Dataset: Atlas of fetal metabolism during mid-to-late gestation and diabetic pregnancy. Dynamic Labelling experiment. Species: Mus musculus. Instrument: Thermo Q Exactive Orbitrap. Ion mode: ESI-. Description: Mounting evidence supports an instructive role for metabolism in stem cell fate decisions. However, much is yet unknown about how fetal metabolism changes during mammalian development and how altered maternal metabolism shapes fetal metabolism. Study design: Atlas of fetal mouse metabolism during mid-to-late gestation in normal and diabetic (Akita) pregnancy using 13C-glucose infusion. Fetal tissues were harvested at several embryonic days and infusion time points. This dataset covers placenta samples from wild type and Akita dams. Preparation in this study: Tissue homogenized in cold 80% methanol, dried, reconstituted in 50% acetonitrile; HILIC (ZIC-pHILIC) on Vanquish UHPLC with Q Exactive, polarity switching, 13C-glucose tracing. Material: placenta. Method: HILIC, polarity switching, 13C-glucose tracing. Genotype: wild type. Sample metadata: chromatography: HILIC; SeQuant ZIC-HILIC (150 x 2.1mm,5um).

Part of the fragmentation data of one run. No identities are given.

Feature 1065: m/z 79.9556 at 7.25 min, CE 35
>50%: m/z 79.9560

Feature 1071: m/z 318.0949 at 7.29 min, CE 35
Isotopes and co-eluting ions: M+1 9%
>50%: m/z 171.0052 / 78.9576
15-50%: m/z 124.9997 / 60.9918 / 197.0208 / 152.9944 / 182.0575
<15%: m/z 226.0475 / 128.0338 / 181.0261 / 96.9683 / 124.0061 / 126.0016 / 143.0443 / 65.8826 / 303.7561

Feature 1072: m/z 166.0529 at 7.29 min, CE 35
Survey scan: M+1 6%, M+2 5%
>50%: m/z 166.0532
15-50%: m/z 79.9559
<15%: m/z 80.9638

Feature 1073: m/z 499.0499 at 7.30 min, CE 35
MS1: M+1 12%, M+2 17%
>50%: m/z 124.0061

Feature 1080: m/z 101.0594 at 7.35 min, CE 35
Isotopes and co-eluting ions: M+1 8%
>50%: m/z 59.0124 / 72.6083 / 79.8765 / 84.1215
15-50%: m/z 75.1073 / 61.2032

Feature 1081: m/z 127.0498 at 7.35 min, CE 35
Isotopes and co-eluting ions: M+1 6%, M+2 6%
>50%: m/z 58.9925 / 67.0175 / 68.9943
15-50%: m/z 85.0281 / 57.0333 / 83.0125
<15%: m/z 111.0074 / 71.0124 / 111.0434 / 83.0487 / 87.0073 / 119.0811 / 72.9915 / 61.0937

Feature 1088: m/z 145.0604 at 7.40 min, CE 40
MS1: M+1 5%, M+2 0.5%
>50%: m/z 87.0073 / 59.0125 / 85.0281 / 75.0074 / 71.0124 / 129.0552
15-50%: m/z 129.0178 / 72.9917 / 89.0229 / 130.0389 / 57.0332 / 101.0231 / 83.0124 / 111.0074
<15%: m/z 117.0180 / 84.0441 / 111.0460 / 86.0502

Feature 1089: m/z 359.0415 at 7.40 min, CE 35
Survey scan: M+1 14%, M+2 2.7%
>50%: m/z 201.0200
15-50%: m/z 139.0023 / 95.0125 / 175.0236 / 83.0124
<15%: m/z 157.0128 / 115.0022 / 113.0228 / 111.0070 / 85.0279 / 139.0186 / 61.0088 / 101.0403 / 219.0307 / 359.0416 / 87.0075

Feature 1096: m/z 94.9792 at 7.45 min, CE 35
>50%: m/z 76.9686 / 94.9792

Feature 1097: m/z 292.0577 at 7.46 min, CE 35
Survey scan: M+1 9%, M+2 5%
>50%: m/z 124.0060
<15%: m/z 145.0605 / 79.9559

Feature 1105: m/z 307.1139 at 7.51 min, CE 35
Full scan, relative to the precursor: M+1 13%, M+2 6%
>50%: m/z 187.0713
15-50%: m/z 143.0809 / 82.0284 / 180.0867 / 84.0440 / 113.0706 / 125.0710
<15%: m/z 86.0233 / 101.0230 / 130.0494 / 170.0443 / 174.0156 / 145.0606 / 89.0229 / 112.0388 / 71.0125 / 100.0390 / 143.0445

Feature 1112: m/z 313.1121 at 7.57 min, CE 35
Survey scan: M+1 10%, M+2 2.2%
>50%: m/z 145.0604
15-50%: m/z 127.0501
<15%: m/z 128.0338 / 124.0064 / 125.0343 / 109.0395 / 166.0533 / 155.0146

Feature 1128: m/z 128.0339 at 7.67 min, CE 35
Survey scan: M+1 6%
>50%: m/z 128.0340
<15%: m/z 79.9558 / 82.0284 / 100.9867 / 72.9917 / 79.9601 / 122.0342

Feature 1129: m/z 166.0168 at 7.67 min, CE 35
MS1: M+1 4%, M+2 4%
>50%: m/z 79.9559 / 80.9638
15-50%: m/z 137.0100 / 68.9943
<15%: m/z 80.9560 / 81.9632 / 136.0062 / 150.0170 / 82.0805

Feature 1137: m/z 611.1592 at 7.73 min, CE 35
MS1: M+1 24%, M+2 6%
>50%: m/z 166.0167
<15%: m/z 286.0595 / 124.0060 / 79.9555

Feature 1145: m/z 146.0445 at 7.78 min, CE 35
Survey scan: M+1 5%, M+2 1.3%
>50%: m/z 102.0547 / 128.0340
15-50%: m/z 146.0444

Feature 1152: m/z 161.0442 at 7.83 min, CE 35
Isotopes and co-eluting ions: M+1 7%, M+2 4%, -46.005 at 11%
>50%: m/z 96.9646
15-50%: m/z 119.0492 / 101.0227 / 73.9763

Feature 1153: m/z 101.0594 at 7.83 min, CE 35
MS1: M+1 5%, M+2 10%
>50%: m/z 59.0124 / 70.9057

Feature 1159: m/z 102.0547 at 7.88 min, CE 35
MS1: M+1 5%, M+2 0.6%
>50%: m/z 72.0077 / 74.0234

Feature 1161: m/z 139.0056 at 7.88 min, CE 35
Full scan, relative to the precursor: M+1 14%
>50%: m/z 78.9577 / 73.0281
<15%: m/z 113.9333 / 113.4059 / 82.4512 / 77.8465 / 59.8204 / 56.4504

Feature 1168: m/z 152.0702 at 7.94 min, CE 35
>50%: m/z 88.0390
15-50%: m/z 79.9560
<15%: m/z 152.0696 / 122.0360 / 106.9797 / 99.9763 / 109.9012 / 136.1364 / 64.9926

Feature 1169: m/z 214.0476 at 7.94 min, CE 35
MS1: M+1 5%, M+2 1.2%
>50%: m/z 140.0104 / 78.9576
15-50%: m/z 214.0476 / 152.9945
<15%: m/z 171.0052

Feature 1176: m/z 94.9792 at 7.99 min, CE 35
>50%: m/z 76.9686 / 94.9792

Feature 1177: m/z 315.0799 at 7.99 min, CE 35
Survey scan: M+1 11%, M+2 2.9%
>50%: m/z 146.0445
15-50%: m/z 168.0266 / 128.0340 / 102.0547

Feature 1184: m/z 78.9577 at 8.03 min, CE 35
>50%: m/z 78.9576
<15%: m/z 62.9628

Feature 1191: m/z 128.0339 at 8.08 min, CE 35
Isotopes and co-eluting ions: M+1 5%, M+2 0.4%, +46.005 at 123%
>50%: m/z 128.0340
<15%: m/z 82.0284 / 101.7200

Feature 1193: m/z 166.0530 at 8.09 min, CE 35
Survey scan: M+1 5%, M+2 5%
>50%: m/z 166.0531
15-50%: m/z 79.9559
<15%: m/z 80.9638 / 136.0056

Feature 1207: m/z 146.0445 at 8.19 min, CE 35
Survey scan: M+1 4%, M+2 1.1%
>50%: m/z 102.0547
15-50%: m/z 128.0340 / 146.0444

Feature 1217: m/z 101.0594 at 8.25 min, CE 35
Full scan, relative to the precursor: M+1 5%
>50%: m/z 59.0126 / 74.0457 / 89.2160

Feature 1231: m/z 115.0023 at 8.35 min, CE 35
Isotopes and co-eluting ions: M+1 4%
>50%: m/z 71.0124
15-50%: m/z 70.0559 / 71.0488
<15%: m/z 115.0023 / 59.0124 / 87.0072 / 72.0158 / 86.0507 / 85.0763 / 72.9063

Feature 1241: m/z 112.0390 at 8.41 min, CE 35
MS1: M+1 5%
>50%: m/z 68.0492
15-50%: m/z 84.0441
<15%: m/z 112.0391

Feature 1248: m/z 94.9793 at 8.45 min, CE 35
>50%: m/z 76.9686 / 94.9792

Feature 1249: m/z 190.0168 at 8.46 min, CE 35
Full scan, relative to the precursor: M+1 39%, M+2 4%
>50%: m/z 112.0390
15-50%: m/z 68.0492
<15%: m/z 84.0441

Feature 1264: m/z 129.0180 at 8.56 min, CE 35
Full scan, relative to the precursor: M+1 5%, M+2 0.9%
>50%: m/z 87.0439
15-50%: m/z 59.4711 / 63.1846 / 81.9943 / 118.2095 / 80.3523 / 58.4106 / 64.6613 / 59.9194 / 53.7457 / 58.1434

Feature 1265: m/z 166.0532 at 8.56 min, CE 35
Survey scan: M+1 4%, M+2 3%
>50%: m/z 166.0531
15-50%: m/z 79.9559
<15%: m/z 80.9637 / 122.0234

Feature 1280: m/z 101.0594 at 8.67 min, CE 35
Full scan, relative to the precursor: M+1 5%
>50%: m/z 57.0332
15-50%: m/z 85.0283 / 59.0123 / 96.9660 / 57.9021

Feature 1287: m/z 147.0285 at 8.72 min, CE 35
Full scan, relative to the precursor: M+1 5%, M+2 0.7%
>50%: m/z 129.0180
15-50%: m/z 85.0281 / 147.0285 / 103.0387 / 101.0230
<15%: m/z 57.0332

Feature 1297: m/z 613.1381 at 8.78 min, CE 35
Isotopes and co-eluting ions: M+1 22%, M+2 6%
>50%: m/z 78.9576 / 322.0438 / 96.9683
<15%: m/z 138.9788 / 211.0002 / 279.0381 / 150.9788 / 181.0609 / 192.9892

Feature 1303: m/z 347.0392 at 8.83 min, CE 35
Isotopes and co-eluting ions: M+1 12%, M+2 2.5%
>50%: m/z 78.9577
15-50%: m/z 96.9683 / 135.0298
<15%: m/z 283.9076 / 150.9787 / 211.0011 / 138.9785 / 303.9319 / 282.0726 / 285.9230

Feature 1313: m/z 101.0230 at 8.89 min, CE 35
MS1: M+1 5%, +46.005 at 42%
>50%: m/z 101.0231
<15%: m/z 73.0279 / 71.0124 / 57.0332 / 83.0125 / 56.9943 / 60.0548 / 61.0761

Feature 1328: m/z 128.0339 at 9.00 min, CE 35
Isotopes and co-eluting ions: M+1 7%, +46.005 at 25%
>50%: m/z 128.0340
<15%: m/z 79.9561 / 82.0283 / 78.9580 / 53.9247

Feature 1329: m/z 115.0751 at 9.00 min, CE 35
>50%: m/z 71.0125 / 115.0750
15-50%: m/z 71.0488
<15%: m/z 59.0125 / 100.1376

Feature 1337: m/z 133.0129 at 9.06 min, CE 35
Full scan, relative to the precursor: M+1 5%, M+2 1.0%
>50%: m/z 115.0023
15-50%: m/z 71.0124 / 133.0129
<15%: m/z 72.9917 / 89.0230

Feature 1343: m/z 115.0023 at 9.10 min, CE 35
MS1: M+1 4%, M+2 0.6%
>50%: m/z 71.0124
<15%: m/z 115.0023 / 71.0489

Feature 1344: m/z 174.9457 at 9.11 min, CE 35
>50%: m/z 78.9577
15-50%: m/z 158.9242

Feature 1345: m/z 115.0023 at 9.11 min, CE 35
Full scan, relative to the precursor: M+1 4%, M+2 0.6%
>50%: m/z 73.0281
15-50%: m/z 99.9245 / 99.0073
<15%: m/z 71.0125 / 60.9918 / 72.0158 / 64.9993

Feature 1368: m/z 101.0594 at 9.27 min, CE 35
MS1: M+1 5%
>50%: m/z 59.0125 / 85.8379 / 64.2841 / 63.8233 / 86.1557

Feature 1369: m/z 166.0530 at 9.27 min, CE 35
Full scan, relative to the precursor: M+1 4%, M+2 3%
>50%: m/z 166.0532
15-50%: m/z 79.9559
<15%: m/z 80.9639

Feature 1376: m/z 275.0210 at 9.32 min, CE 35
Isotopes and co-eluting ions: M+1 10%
>50%: m/z 159.0091 / 115.0020 / 275.0203
15-50%: m/z 78.9577
<15%: m/z 196.8939 / 105.0184 / 256.8618 / 202.2075

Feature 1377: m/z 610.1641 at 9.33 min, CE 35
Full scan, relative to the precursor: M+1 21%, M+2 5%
>50%: m/z 166.0167
<15%: m/z 80.9637 / 136.0060 / 79.9561 / 404.2937 / 124.0053 / 480.3991 / 196.0283 / 429.2375 / 96.9685 / 206.1385 / 276.0278

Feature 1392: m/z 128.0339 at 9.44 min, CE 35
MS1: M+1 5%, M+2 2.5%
>50%: m/z 128.0340
15-50%: m/z 79.9560

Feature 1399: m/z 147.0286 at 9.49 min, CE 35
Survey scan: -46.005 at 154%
>50%: m/z 147.0276 / 85.0280 / 87.0072
15-50%: m/z 129.0179 / 68.0628 / 142.8199 / 72.9004 / 56.9638

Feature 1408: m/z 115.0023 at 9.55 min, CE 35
>50%: m/z 71.0125
15-50%: m/z 71.0487
<15%: m/z 115.0019 / 59.0125

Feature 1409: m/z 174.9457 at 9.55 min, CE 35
>50%: m/z 78.9577
15-50%: m/z 158.9243
<15%: m/z 79.0934 / 154.9592

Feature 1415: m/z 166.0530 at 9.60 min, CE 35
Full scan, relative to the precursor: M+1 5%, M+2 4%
>50%: m/z 81.9518
15-50%: m/z 78.9580
<15%: m/z 81.9603 / 95.9688 / 69.0723

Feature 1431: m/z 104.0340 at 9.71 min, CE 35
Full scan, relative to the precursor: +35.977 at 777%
>50%: m/z 74.0233 / 104.0341 / 72.0079
15-50%: m/z 98.7141
<15%: m/z 51.5527 / 51.6472

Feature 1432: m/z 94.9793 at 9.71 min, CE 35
>50%: m/z 76.9686 / 94.9792

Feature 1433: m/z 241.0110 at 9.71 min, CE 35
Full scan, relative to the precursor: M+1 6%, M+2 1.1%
>50%: m/z 241.0113 / 78.9576
15-50%: m/z 96.9683
<15%: m/z 214.9093 / 222.9996

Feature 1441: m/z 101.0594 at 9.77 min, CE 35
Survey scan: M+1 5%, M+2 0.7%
>50%: m/z 59.0124 / 67.3648 / 80.7884 / 84.1352 / 74.1723 / 84.8265 / 62.0586 / 63.6273

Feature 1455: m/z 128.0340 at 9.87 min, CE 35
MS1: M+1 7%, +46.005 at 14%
>50%: m/z 128.0339
15-50%: m/z 79.9559

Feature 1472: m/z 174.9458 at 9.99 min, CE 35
>50%: m/z 78.9576
15-50%: m/z 158.9237
<15%: m/z 154.9589 / 80.9619 / 50.9701

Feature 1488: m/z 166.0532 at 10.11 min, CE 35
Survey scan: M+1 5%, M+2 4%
>50%: m/z 166.0531
15-50%: m/z 79.9559
<15%: m/z 80.9637

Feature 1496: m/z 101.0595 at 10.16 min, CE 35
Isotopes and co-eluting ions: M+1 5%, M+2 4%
>50%: m/z 67.3131 / 67.7802 / 58.2087 / 55.8097 / 59.0125 / 77.2911 / 54.1434

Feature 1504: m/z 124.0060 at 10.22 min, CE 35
>50%: m/z 124.0061
15-50%: m/z 79.9560
<15%: m/z 94.0289 / 93.9805 / 75.0945 / 58.0723 / 62.9129 / 62.9949

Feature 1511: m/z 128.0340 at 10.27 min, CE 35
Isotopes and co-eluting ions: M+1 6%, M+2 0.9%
>50%: m/z 128.0339
<15%: m/z 79.9559 / 72.0907

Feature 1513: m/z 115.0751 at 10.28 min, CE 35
>50%: m/z 115.0752 / 71.0124
15-50%: m/z 71.0489
<15%: m/z 59.0124 / 70.9590

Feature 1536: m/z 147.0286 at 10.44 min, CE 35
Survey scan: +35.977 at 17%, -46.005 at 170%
>50%: m/z 147.0280 / 85.0280 / 87.0072
15-50%: m/z 129.0179

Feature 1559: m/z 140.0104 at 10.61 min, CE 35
>50%: m/z 78.9577
15-50%: m/z 73.0281 / 140.0097
<15%: m/z 79.9559 / 113.9332 / 126.1190

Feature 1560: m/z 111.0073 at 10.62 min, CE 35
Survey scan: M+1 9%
>50%: m/z 68.9943
<15%: m/z 94.9792 / 69.0328 / 54.9589

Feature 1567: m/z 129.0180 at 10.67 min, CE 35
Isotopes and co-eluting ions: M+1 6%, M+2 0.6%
>50%: m/z 85.0281
<15%: m/z 129.0178 / 58.9925 / 68.9943

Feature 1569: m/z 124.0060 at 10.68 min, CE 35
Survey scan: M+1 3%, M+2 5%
>50%: m/z 124.0061
15-50%: m/z 79.9560
<15%: m/z 57.0618

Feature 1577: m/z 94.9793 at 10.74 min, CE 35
>50%: m/z 76.9686 / 94.9792

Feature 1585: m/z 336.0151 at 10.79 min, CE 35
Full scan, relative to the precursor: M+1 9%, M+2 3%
>50%: m/z 124.0060 / 96.9682 / 166.0167
15-50%: m/z 136.0060 / 80.9637
<15%: m/z 220.0283 / 78.9577 / 178.0166 / 274.8799 / 238.0387 / 79.9561 / 208.0282 / 317.8914 / 233.8275 / 323.2396 / 62.9920

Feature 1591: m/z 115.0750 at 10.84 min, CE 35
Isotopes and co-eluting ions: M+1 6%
>50%: m/z 115.0750
15-50%: m/z 71.0125 / 71.0489
<15%: m/z 96.0304
